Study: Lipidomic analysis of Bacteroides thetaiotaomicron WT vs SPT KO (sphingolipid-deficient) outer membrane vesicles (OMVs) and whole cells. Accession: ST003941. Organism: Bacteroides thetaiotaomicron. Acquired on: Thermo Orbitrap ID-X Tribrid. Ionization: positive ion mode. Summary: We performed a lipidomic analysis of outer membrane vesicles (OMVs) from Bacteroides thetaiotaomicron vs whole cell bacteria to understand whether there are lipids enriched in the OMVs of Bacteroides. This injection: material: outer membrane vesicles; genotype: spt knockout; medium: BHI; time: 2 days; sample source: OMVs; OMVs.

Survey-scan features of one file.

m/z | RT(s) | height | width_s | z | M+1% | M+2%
1023.247 | 478 | 1.1e5 | 2 | 2 | 113 | -
1056.220 | 478 | 1.0e5 | 2 | 2 | 117 | -
723.949 | 478 | 1.0e5 | 4 | 2 | 105 | -
712.958 | 478 | 9.4e4 | 4 | 2 | 90 | -
493.425 | 478 | 9.0e4 | 9 | - | - | -
770.426 | 478 | 9.0e4 | 6 | 1 | 57 | -
1321.927 | 478 | 8.8e4 | 3 | 1 | 65 | -
1394.953 | 478 | 8.8e4 | 4 | 1 | 73 | -
1049.271 | 478 | 8.8e4 | 2 | 2 | 73 | -
1059.760 | 478 | 8.5e4 | 2 | 2 | 111 | -
1045.229 | 478 | 7.9e4 | 3 | 2 | 137 | -
1068.244 | 478 | 7.2e4 | 2 | - | - | -
758.487 | 478 | 7.0e4 | 2 | - | - | -
832.396 | 478 | 6.8e4 | 4 | 1 | 57 | -
1372.970 | 478 | 6.7e4 | 2 | 1 | 85 | -
1389.940 | 478 | 6.6e4 | 2 | - | - | -
781.485 | 478 | 5.8e4 | 7 | - | - | -
1019.706 | 478 | 5.1e4 | 3 | 2 | 144 | -
538.520 | 479 | 4.1e5 | 4 | 1 | 36 | -
683.981 | 479 | 3.5e5 | 3 | 2 | 99 | -
1329.007 | 479 | 3.5e5 | 3 | 1 | 80 | 37
720.494 | 479 | 3.0e5 | 3 | 2 | 80 | -
710.005 | 479 | 3.0e5 | 6 | 1 | 20 | -
694.972 | 479 | 2.4e5 | 4 | 2 | 104 | -
1358.070 | 479 | 2.0e5 | 2 | 1 | 86 | 41
1299.944 | 479 | 1.9e5 | 3 | 1 | 66 | 39
705.963 | 479 | 1.7e5 | 3 | 2 | 84 | -
1088.941 | 479 | 1.2e5 | 3 | 1 | 68 | -
408.231 | 479 | 9.9e4 | 6 | 2 | 45 | -
777.949 | 479 | 6.9e4 | 3 | 2 | 61 | -
1037.779 | 479 | 6.7e4 | 2 | 2 | 124 | -
1053.211 | 479 | 6.6e4 | 2 | 2 | 123 | -
1380.052 | 479 | 6.4e4 | 2 | - | - | -
554.515 | 479 | 6.2e4 | 4 | - | - | -
1133.788 | 479 | 5.1e4 | 2 | - | - | -
1120.020 | 479 | 1.6e5 | 2 | 1 | 83 | -
862.463 | 479 | 1.2e5 | 2 | - | - | -
615.587 | 479 | 1.1e5 | 6 | - | - | -
1031.847 | 479 | 9.5e4 | 6 | - | - | -
930.450 | 479 | 6.8e4 | 7 | - | - | -
792.382 | 479 | 6.1e4 | 5 | - | - | -
510.460 | 479 | 1.4e5 | 4 | - | - | -
748.445 | 479 | 1.4e5 | 7 | - | - | -
818.381 | 479 | 1.2e5 | 6 | 1 | 43 | -
751.418 | 479 | 6.4e4 | 5 | - | - | -
725.509 | 479 | 6.1e4 | 7 | - | - | -
775.444 | 479 | 5.4e4 | 7 | - | - | -
626.536 | 479 | 5.2e4 | 4 | - | - | -
607.577 | 480 | 1.3e5 | 5 | - | - | -
1032.850 | 480 | 7.2e4 | 6 | - | - | -
633.507 | 481 | 1.5e5 | 7 | 1 | 45 | -
1035.820 | 481 | 6.2e4 | 2 | 1 | 58 | -
749.448 | 481 | 5.7e4 | 6 | - | - | -
665.391 | 481 | 5.2e4 | 3 | - | - | -
583.388 | 481 | 1.2e5 | 3 | - | - | -
557.489 | 481 | 9.7e4 | 2 | 1 | 39 | -
953.742 | 481 | 9.0e4 | 4 | 1 | 71 | -
1014.891 | 481 | 7.5e4 | 2 | 1 | 64 | -
530.478 | 481 | 7.2e4 | 2 | - | - | -
651.376 | 481 | 5.7e4 | 5 | 1 | 60 | -
814.545 | 481 | 3.1e5 | 3 | 1 | 48 | 13
809.415 | 481 | 1.2e5 | 3 | 1 | 44 | -
597.404 | 481 | 8.3e4 | 3 | - | - | -
815.432 | 481 | 8.1e4 | 3 | 1 | 50 | -
753.462 | 481 | 6.6e4 | 6 | 1 | 33 | -
608.581 | 481 | 5.9e4 | 6 | - | - | -
623.500 | 482 | 3.7e5 | 3 | 1 | 36 | 11
537.488 | 482 | 3.0e5 | 4 | 1 | 33 | -
299.258 | 482 | 2.8e5 | 6 | 1 | 20 | -
797.518 | 482 | 2.2e5 | 4 | 1 | 48 | 13
747.445 | 482 | 2.2e5 | 4 | - | - | -
685.474 | 482 | 2.0e5 | 3 | 1 | 32 | -
257.211 | 482 | 1.7e5 | 4 | 1 | 14 | -
835.465 | 482 | 9.5e4 | 3 | 1 | 59 | -
819.500 | 482 | 9.2e4 | 3 | - | - | -
761.461 | 482 | 8.6e4 | 3 | 1 | 43 | -
823.431 | 482 | 7.8e4 | 3 | 1 | 52 | -
1137.045 | 483 | 1.8e5 | 2 | - | - | -
826.445 | 483 | 7.1e4 | 3 | - | - | -
556.505 | 483 | 5.4e4 | 3 | - | - | -
722.485 | 483 | 8.5e4 | 6 | - | - | -
784.456 | 483 | 5.4e4 | 2 | - | - | -
313.274 | 484 | 1.2e5 | 4 | 1 | 24 | -
243.196 | 484 | 5.6e4 | 3 | - | - | -
578.491 | 484 | 6.4e4 | 3 | - | - | -
605.475 | 484 | 5.2e4 | 6 | - | - | -
298.894 | 485 | 5.1e4 | 9 | - | - | -
722.498 | 485 | 9.7e4 | 4 | - | - | -
1010.836 | 486 | 9.9e4 | 6 | 1 | 55 | -
646.500 | 486 | 8.3e4 | 5 | - | - | -
584.489 | 486 | 7.9e4 | 3 | 1 | 44 | -
633.482 | 486 | 7.3e4 | 3 | - | - | -
726.528 | 486 | 5.7e4 | 4 | 1 | 58 | -
640.483 | 486 | 2.8e5 | 6 | 1 | 36 | -
708.470 | 486 | 1.5e5 | 5 | 1 | 38 | -
654.498 | 486 | 1.4e5 | 3 | 1 | 39 | -
587.515 | 486 | 9.3e4 | 3 | - | - | -
812.429 | 486 | 6.5e4 | 7 | 1 | 52 | -
594.486 | 487 | 4.0e5 | 7 | 1 | 35 | 8
614.583 | 487 | 2.8e5 | 3 | - | - | -
